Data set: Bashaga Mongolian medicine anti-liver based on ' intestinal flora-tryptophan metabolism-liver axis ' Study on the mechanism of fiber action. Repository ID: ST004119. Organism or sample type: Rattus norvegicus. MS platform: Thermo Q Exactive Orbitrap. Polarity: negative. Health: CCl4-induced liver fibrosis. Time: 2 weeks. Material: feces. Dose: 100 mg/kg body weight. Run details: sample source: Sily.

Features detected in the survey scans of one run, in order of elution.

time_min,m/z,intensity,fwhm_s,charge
1.99,341.8359,3.1e4,28,-
2.02,122.8929,2.9e5,56,-
2.02,163.9277,1.2e5,56,-
2.02,179.9353,1.0e5,62,-
2.02,203.8447,9.9e4,51,-
2.02,233.8554,7.3e4,33,-
2.02,218.8759,6.6e4,37,-
2.02,205.9148,6.1e4,60,-
2.02,362.8752,5.9e4,56,-
2.02,214.8918,5.6e4,39,-
2.02,245.9027,5.2e4,35,-
2.02,148.9177,4.8e4,64,-
2.02,196.9256,4.1e4,37,-
2.02,197.8889,3.8e4,41,-
2.02,336.8586,3.6e4,43,-
2.02,142.8747,3.5e4,33,-
2.02,152.8938,3.0e4,25,-
2.02,188.9322,2.9e4,33,-
2.05,307.8558,2.1e5,54,-
2.05,205.8390,1.8e5,30,-
2.05,207.9179,1.6e5,41,-
2.05,232.8582,1.3e5,28,-
2.05,278.8646,1.2e5,30,-
2.05,286.8964,9.7e4,28,-
2.05,324.8457,9.3e4,37,-
2.05,215.8679,7.5e4,33,-
2.05,278.8411,7.3e4,33,-
2.05,241.9110,7.1e4,37,-
2.05,235.8434,6.5e4,39,-
2.05,230.8742,5.9e4,30,-
2.05,233.8793,5.6e4,30,-
2.05,217.8650,5.1e4,39,-
2.05,259.8351,4.8e4,50,-
2.05,144.9421,4.4e4,35,-
2.05,232.9389,4.2e4,16,-
2.05,174.8630,4.1e4,39,-
2.05,116.9229,3.9e4,27,-
2.05,209.9182,3.3e4,52,-
2.05,159.8858,3.2e4,54,-
2.05,246.8861,3.2e4,60,-
2.05,393.7951,2.8e4,24,-
2.09,276.8675,4.0e5,30,-
2.09,207.8360,1.9e5,28,-
2.09,231.8822,1.7e5,30,-
2.09,102.9474,1.4e5,67,-
2.09,216.8803,1.1e5,35,-
2.09,258.9015,1.1e5,28,-
2.09,127.8690,9.7e4,33,-
2.09,303.8866,9.2e4,30,-
2.09,145.9297,8.6e4,66,-
2.09,198.9356,8.3e4,37,-
2.09,242.8871,7.3e4,30,-
2.09,182.9184,6.8e4,37,-
2.09,208.9358,6.6e4,39,-
2.09,196.8844,6.4e4,71,-
2.09,309.8561,6.4e4,45,-
2.09,268.9197,6.3e4,16,-
2.09,261.8748,6.2e4,30,-
2.09,262.8581,6.2e4,51,-
2.09,161.8488,5.2e4,35,-
2.09,189.8503,4.9e4,50,-
2.09,320.8860,4.9e4,43,-
2.09,177.8437,4.6e4,39,-
2.09,263.8660,4.5e4,37,-
2.09,179.8409,4.5e4,41,-
2.09,163.9403,4.2e4,62,-
2.09,291.8834,3.9e4,37,-
2.09,119.9063,3.6e4,54,-
2.09,248.9214,3.5e4,46,-
2.09,295.8431,3.5e4,30,-
2.09,290.8536,3.4e4,45,-
2.09,183.8763,3.2e4,33,-
2.09,248.8933,3.0e4,28,-
2.09,207.8315,3.0e4,35,-
2.09,162.9324,2.9e4,26,-
2.09,220.8725,2.8e4,35,-
2.13,224.9207,1.3e5,39,-
2.13,327.5605,1.0e5,12,-
2.13,163.9126,5.9e4,56,-
2.13,209.8331,5.5e4,35,-
2.13,188.9119,5.0e4,54,-
2.13,246.8637,4.6e4,35,-
2.13,316.7782,4.5e4,47,-
2.13,241.7929,3.5e4,27,-
2.13,308.8635,3.1e4,39,-
2.16,133.0130,2.4e5,12,-
2.16,205.8602,7.1e4,52,-
2.16,241.8822,3.9e4,56,-
2.16,338.8589,3.6e4,33,-
2.16,247.8986,3.3e4,39,-
2.16,152.8938,3.2e4,29,-
2.19,116.9313,3.7e4,60,-
2.19,153.0215,3.7e4,21,-
2.19,105.9345,3.2e4,22,-
2.19,297.8269,2.9e4,30,-
2.22,210.0877,1.5e5,12,-
2.22,187.8726,3.4e4,30,-
2.26,259.8774,2.2e5,28,-
2.26,178.8330,2.0e5,39,-
2.26,125.8719,1.4e5,39,-
